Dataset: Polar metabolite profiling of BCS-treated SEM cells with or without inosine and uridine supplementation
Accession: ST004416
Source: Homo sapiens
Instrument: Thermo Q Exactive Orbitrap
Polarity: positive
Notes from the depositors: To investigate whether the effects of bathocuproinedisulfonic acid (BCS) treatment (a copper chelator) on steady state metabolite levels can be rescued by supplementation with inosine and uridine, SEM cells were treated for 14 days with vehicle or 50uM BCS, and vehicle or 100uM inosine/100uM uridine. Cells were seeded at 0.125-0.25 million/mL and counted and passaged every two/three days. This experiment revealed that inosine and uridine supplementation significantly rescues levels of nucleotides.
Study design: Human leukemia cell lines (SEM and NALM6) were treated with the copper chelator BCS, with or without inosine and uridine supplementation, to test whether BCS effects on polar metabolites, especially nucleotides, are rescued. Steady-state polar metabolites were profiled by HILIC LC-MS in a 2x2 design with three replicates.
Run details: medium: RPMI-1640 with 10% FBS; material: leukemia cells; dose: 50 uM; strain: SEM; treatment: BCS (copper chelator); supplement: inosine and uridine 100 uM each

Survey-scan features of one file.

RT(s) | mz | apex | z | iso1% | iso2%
134 | 166.159 | 4.7e5 | - | - | -
135 | 211.169 | 5.3e5 | - | - | -
135 | 645.427 | 3.7e5 | - | - | -
136 | 243.099 | 7.6e5 | - | - | -
136 | 355.721 | 7.0e5 | - | - | -
136 | 255.185 | 6.4e5 | - | - | -
136 | 200.164 | 4.0e5 | - | - | -
136 | 233.175 | 3.6e5 | - | - | -
136 | 882.603 | 3.5e5 | - | - | -
136 | 556.870 | 3.1e5 | - | - | -
138 | 219.057 | 5.2e5 | - | - | -
138 | 380.167 | 3.6e5 | - | - | -
138 | 814.685 | 3.6e5 | - | - | -
138 | 194.154 | 3.5e5 | - | - | -
138 | 211.133 | 3.3e5 | - | - | -
138 | 281.195 | 3.3e5 | - | - | -
138 | 195.138 | 3.3e5 | - | - | -
138 | 101.060 | 3.0e5 | - | - | -
139 | 163.133 | 6.8e5 | - | - | -
139 | 402.233 | 6.7e5 | - | - | -
139 | 201.160 | 6.0e5 | - | - | -
139 | 237.169 | 5.7e5 | - | - | -
139 | 276.195 | 5.6e5 | - | - | -
139 | 170.154 | 5.3e5 | - | - | -
139 | 193.159 | 5.1e5 | - | - | -
139 | 118.065 | 4.4e5 | - | - | -
140 | 384.222 | 7.5e5 | - | - | -
140 | 183.101 | 5.4e5 | - | - | -
140 | 367.195 | 5.4e5 | - | - | -
140 | 411.222 | 5.4e5 | - | - | -
140 | 228.159 | 4.5e5 | - | - | -
140 | 172.133 | 4.4e5 | - | - | -
140 | 119.085 | 4.0e5 | - | - | -
141 | 211.096 | 6.1e5 | - | - | -
141 | 358.207 | 5.0e5 | - | - | -
141 | 123.080 | 4.3e5 | - | - | -
141 | 720.970 | 3.7e5 | - | - | -
141 | 793.501 | 2.7e5 | - | - | -
143 | 654.429 | 2.8e5 | - | - | -
144 | 287.232 | 5.3e5 | - | - | -
144 | 751.542 | 3.5e5 | - | - | -
144 | 244.154 | 2.9e5 | - | - | -
146 | 195.076 | 6.7e5 | - | - | -
146 | 156.138 | 4.1e5 | - | - | -
146 | 202.144 | 3.9e5 | - | - | -
146 | 135.101 | 3.7e5 | - | - | -
146 | 180.102 | 3.7e5 | - | - | -
146 | 787.009 | 3.6e5 | - | - | -
146 | 798.598 | 3.4e5 | - | - | -
146 | 858.600 | 3.3e5 | - | - | -
146 | 478.964 | 3.0e5 | - | - | -
146 | 896.071 | 2.7e5 | - | - | -
146 | 840.642 | 2.5e5 | - | - | -
147 | 358.367 | 6.1e5 | - | - | -
147 | 169.086 | 4.6e5 | - | - | -
147 | 408.003 | 3.9e5 | - | - | -
147 | 330.336 | 3.9e5 | - | - | -
147 | 224.164 | 3.5e5 | - | - | -
147 | 192.059 | 3.2e5 | - | - | -
147 | 187.096 | 2.8e5 | - | - | -
147 | 719.539 | 2.8e5 | - | - | -
147 | 90.066 | 2.5e5 | - | - | -
147 | 727.963 | 2.4e5 | - | - | -
148 | 194.081 | 7.5e5 | - | - | -
148 | 717.938 | 2.9e5 | - | - | -
148 | 661.423 | 2.5e5 | - | - | -
149 | 196.097 | 3.8e5 | - | - | -
149 | 254.211 | 2.0e5 | - | - | -
150 | 192.159 | 7.2e5 | - | - | -
150 | 314.180 | 6.4e5 | - | - | -
150 | 151.086 | 5.4e5 | - | - | -
151 | 133.086 | 5.3e5 | - | - | -
151 | 444.379 | 3.2e5 | - | - | -
151 | 119.085 | 2.9e5 | - | - | -
151 | 186.112 | 2.8e5 | - | - | -
153 | 212.149 | 5.5e5 | - | - | -
153 | 270.102 | 4.2e5 | - | - | -
153 | 131.085 | 3.0e5 | - | - | -
153 | 199.096 | 2.8e5 | - | - | -
153 | 541.333 | 2.4e5 | - | - | -
154 | 177.112 | 3.6e5 | - | - | -
154 | 137.071 | 2.9e5 | - | - | -
154 | 272.222 | 2.0e5 | - | - | -
155 | 417.020 | 8.4e5 | - | - | -
155 | 128.107 | 3.1e5 | - | - | -
156 | 124.112 | 5.6e5 | - | - | -
157 | 192.069 | 3.5e5 | - | - | -
157 | 836.544 | 2.3e5 | - | - | -
158 | 153.091 | 4.2e5 | - | - | -
158 | 144.065 | 3.5e5 | - | - | -
158 | 468.818 | 2.9e5 | - | - | -
158 | 152.107 | 2.7e5 | - | - | -
158 | 190.097 | 2.7e5 | - | - | -
158 | 225.148 | 2.0e5 | - | - | -
159 | 87.399 | 6.2e5 | - | - | -
159 | 617.732 | 4.9e5 | - | - | -
159 | 490.831 | 3.9e5 | - | - | -
159 | 757.472 | 3.7e5 | - | - | -
159 | 771.487 | 3.6e5 | - | - | -
159 | 135.080 | 3.3e5 | - | - | -
159 | 711.968 | 3.3e5 | - | - | -
159 | 174.112 | 2.7e5 | - | - | -
159 | 705.950 | 2.7e5 | - | - | -
159 | 172.097 | 2.6e5 | - | - | -
161 | 89.060 | 4.4e5 | - | - | -
161 | 683.435 | 3.3e5 | - | - | -
161 | 125.096 | 3.0e5 | - | - | -
161 | 736.575 | 2.7e5 | - | - | -
162 | 253.128 | 5.8e5 | - | - | -
162 | 609.400 | 5.2e5 | - | - | -
162 | 906.600 | 3.9e5 | - | - | -
162 | 821.532 | 3.6e5 | 2 | 78 | -
162 | 730.572 | 3.5e5 | - | - | -
162 | 538.519 | 3.1e5 | - | - | -
162 | 534.858 | 3.1e5 | - | - | -
162 | 719.540 | 2.8e5 | - | - | -
162 | 771.568 | 2.5e5 | - | - | -
162 | 658.472 | 2.4e5 | - | - | -
162 | 731.604 | 2.4e5 | - | - | -
162 | 545.026 | 2.2e5 | - | - | -
163 | 138.091 | 4.5e5 | - | - | -
163 | 872.993 | 4.5e5 | - | - | -
163 | 448.987 | 4.0e5 | - | - | -
163 | 270.154 | 3.9e5 | - | - | -
163 | 791.623 | 3.4e5 | - | - | -
163 | 875.575 | 3.4e5 | - | - | -
163 | 778.570 | 3.4e5 | - | - | -
163 | 793.501 | 3.2e5 | - | - | -
163 | 675.541 | 3.0e5 | - | - | -
163 | 625.394 | 2.9e5 | - | - | -
163 | 720.969 | 2.8e5 | - | - | -
163 | 793.556 | 2.5e5 | - | - | -
163 | 661.423 | 2.5e5 | - | - | -
163 | 87.735 | 2.5e5 | - | - | -
163 | 702.564 | 2.3e5 | - | - | -
163 | 255.159 | 2.0e5 | - | - | -
164 | 168.123 | 8.4e5 | - | - | -
164 | 205.086 | 5.2e5 | - | - | -
164 | 299.161 | 3.6e5 | - | - | -
164 | 587.386 | 3.3e5 | - | - | -
164 | 831.545 | 2.9e5 | - | - | -
164 | 632.742 | 2.9e5 | - | - | -
164 | 78.174 | 2.4e5 | - | - | -
165 | 130.086 | 4.4e5 | - | - | -
165 | 866.035 | 4.2e5 | - | - | -
165 | 408.002 | 4.1e5 | - | - | -
165 | 735.961 | 3.8e5 | - | - | -
165 | 713.948 | 3.6e5 | - | - | -
165 | 669.923 | 3.4e5 | - | - | -
165 | 125.000 | 2.8e5 | - | - | -
165 | 155.107 | 2.8e5 | - | - | -
165 | 298.096 | 2.4e5 | - | - | -
166 | 457.303 | 4.2e5 | - | - | -
166 | 962.622 | 3.6e5 | - | - | -
166 | 384.222 | 2.9e5 | - | - | -
166 | 119.085 | 2.5e5 | - | - | -
166 | 150.027 | 2.5e5 | - | - | -
167 | 355.063 | 7.7e5 | - | - | -
167 | 487.801 | 3.6e5 | - | - | -
167 | 315.122 | 2.8e5 | - | - | -
167 | 721.591 | 2.7e5 | - | - | -
167 | 208.154 | 2.4e5 | - | - | -
167 | 522.356 | 2.4e5 | - | - | -
167 | 840.642 | 2.4e5 | - | - | -
167 | 269.174 | 2.4e5 | - | - | -
167 | 254.211 | 2.3e5 | - | - | -
169 | 695.925 | 3.9e5 | - | - | -
169 | 498.978 | 3.8e5 | - | - | -
169 | 717.938 | 3.6e5 | - | - | -
169 | 110.024 | 3.0e5 | - | - | -
169 | 423.275 | 2.6e5 | - | - | -
169 | 190.050 | 2.5e5 | - | - | -
169 | 169.086 | 2.5e5 | - | - | -
170 | 368.719 | 5.6e5 | - | - | -
170 | 346.706 | 4.5e5 | - | - | -
170 | 496.805 | 3.1e5 | - | - | -
170 | 225.196 | 3.0e5 | - | - | -
170 | 326.253 | 2.1e5 | - | - | -
171 | 206.066 | 6.5e5 | - | - | -
171 | 609.388 | 5.7e5 | - | - | -
171 | 586.361 | 4.4e5 | - | - | -
171 | 541.334 | 4.3e5 | - | - | -
171 | 784.489 | 3.6e5 | - | - | -
171 | 355.721 | 3.3e5 | - | - | -
171 | 869.512 | 2.9e5 | - | - | -
171 | 192.138 | 2.9e5 | - | - | -
171 | 91.054 | 2.8e5 | - | - | -
171 | 607.874 | 2.7e5 | - | - | -
171 | 175.148 | 2.1e5 | - | - | -
172 | 401.262 | 3.8e5 | - | - | -
172 | 333.206 | 3.0e5 | - | - | -
172 | 163.148 | 2.3e5 | - | - | -
173 | 256.092 | 7.4e5 | - | - | -
173 | 294.054 | 4.9e5 | - | - | -
173 | 629.886 | 3.5e5 | - | - | -
173 | 393.159 | 2.4e5 | - | - | -
173 | 335.222 | 2.3e5 | - | - | -
173 | 793.555 | 1.9e5 | - | - | -
174 | 255.185 | 3.0e5 | - | - | -
174 | 126.055 | 2.6e5 | - | - | -
